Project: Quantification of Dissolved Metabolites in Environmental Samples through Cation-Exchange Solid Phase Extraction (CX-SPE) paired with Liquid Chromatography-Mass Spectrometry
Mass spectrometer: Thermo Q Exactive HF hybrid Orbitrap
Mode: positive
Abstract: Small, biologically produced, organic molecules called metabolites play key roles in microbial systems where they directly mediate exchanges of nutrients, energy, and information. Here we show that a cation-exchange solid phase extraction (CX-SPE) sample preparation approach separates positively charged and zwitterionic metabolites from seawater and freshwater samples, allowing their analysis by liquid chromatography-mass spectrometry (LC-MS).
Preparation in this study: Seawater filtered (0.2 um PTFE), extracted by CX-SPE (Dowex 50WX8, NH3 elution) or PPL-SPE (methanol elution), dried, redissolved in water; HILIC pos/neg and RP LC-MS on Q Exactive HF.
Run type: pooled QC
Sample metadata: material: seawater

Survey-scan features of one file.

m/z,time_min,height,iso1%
340.123,8.77,4.2e4,-
144.928,8.77,3.6e4,-
142.123,8.77,2.2e4,-
200.112,8.77,1.7e4,-
656.254,8.79,6.5e4,-
474.646,8.79,2.5e4,-
130.061,8.79,2.2e4,-
281.150,8.79,2.1e4,-
333.169,8.81,1.2e5,-
256.059,8.81,6.1e4,-
166.086,8.81,3.9e4,-
133.063,8.81,2.6e4,-
349.994,8.81,2.4e4,-
195.113,8.81,2.1e4,-
137.071,8.81,1.9e4,-
105.045,8.82,1.1e5,-
180.102,8.82,7.1e4,-
112.062,8.82,5.1e4,-
88.040,8.82,2.8e4,-
181.081,8.82,2.2e4,-
209.154,8.82,2.1e4,-
272.152,8.82,2.0e4,-
178.040,8.82,2.0e4,-
469.705,8.82,1.9e4,-
212.033,8.84,1.2e5,-
77.043,8.84,5.6e4,-
136.022,8.84,5.0e4,-
445.667,8.84,4.3e4,-
135.044,8.84,2.3e4,-
98.097,8.84,2.2e4,-
93.034,8.84,2.2e4,-
398.125,8.84,1.8e4,-
462.143,8.84,1.8e4,-
252.049,8.86,7.8e4,-
188.128,8.86,3.6e4,-
368.601,8.86,3.6e4,-
505.222,8.86,2.9e4,-
224.092,8.86,1.8e4,-
97.065,8.87,2.3e4,-
96.058,8.87,2.0e4,-
316.188,8.87,1.9e4,-
134.118,8.87,1.7e4,-
317.111,8.89,4.7e4,-
439.211,8.89,4.5e4,-
579.277,8.89,2.5e4,-
122.060,8.89,2.0e4,-
151.033,8.89,1.8e4,-
233.915,8.89,1.7e4,-
251.055,8.90,6.1e4,-
184.108,8.90,2.2e4,-
358.162,8.90,2.0e4,-
401.248,8.90,1.9e4,-
138.969,8.92,6.2e4,-
120.081,8.92,4.6e4,-
161.094,8.92,3.5e4,-
68.050,8.92,1.9e4,-
170.027,8.92,1.7e4,-
136.971,8.93,6.5e4,-
525.653,8.93,4.5e4,-
261.121,8.93,2.2e4,-
227.175,8.93,2.1e4,-
186.076,8.93,2.1e4,-
153.074,8.93,1.7e4,-
89.108,8.95,2.4e4,-
257.100,8.95,2.1e4,-
67.030,8.95,2.1e4,-
256.107,8.96,9.4e4,-
130.086,8.96,9.0e4,-
373.071,8.96,2.4e4,-
135.017,8.96,2.4e4,-
315.301,8.96,1.9e4,-
252.025,8.96,1.9e4,-
420.108,8.98,5.3e4,-
205.947,8.98,3.6e4,-
448.194,8.98,2.4e4,-
554.632,8.98,2.3e4,-
353.207,8.98,2.1e4,-
657.255,8.98,1.9e4,-
397.398,8.98,1.8e4,-
134.118,8.98,1.7e4,-
453.012,8.99,2.9e4,-
449.088,8.99,2.4e4,-
170.118,8.99,2.2e4,-
169.097,8.99,2.1e4,-
170.093,8.99,1.8e4,-
108.081,8.99,1.8e4,-
139.098,8.99,1.7e4,-
447.159,9.01,1.3e5,-
606.141,9.01,1.2e5,-
179.035,9.01,9.6e4,-
105.045,9.01,9.5e4,-
181.033,9.01,4.7e4,-
133.064,9.01,3.1e4,-
584.159,9.01,2.9e4,-
140.034,9.01,2.9e4,-
278.903,9.01,2.7e4,-
237.076,9.01,2.5e4,-
199.127,9.01,2.2e4,-
275.277,9.01,2.1e4,-
500.597,9.01,2.0e4,-
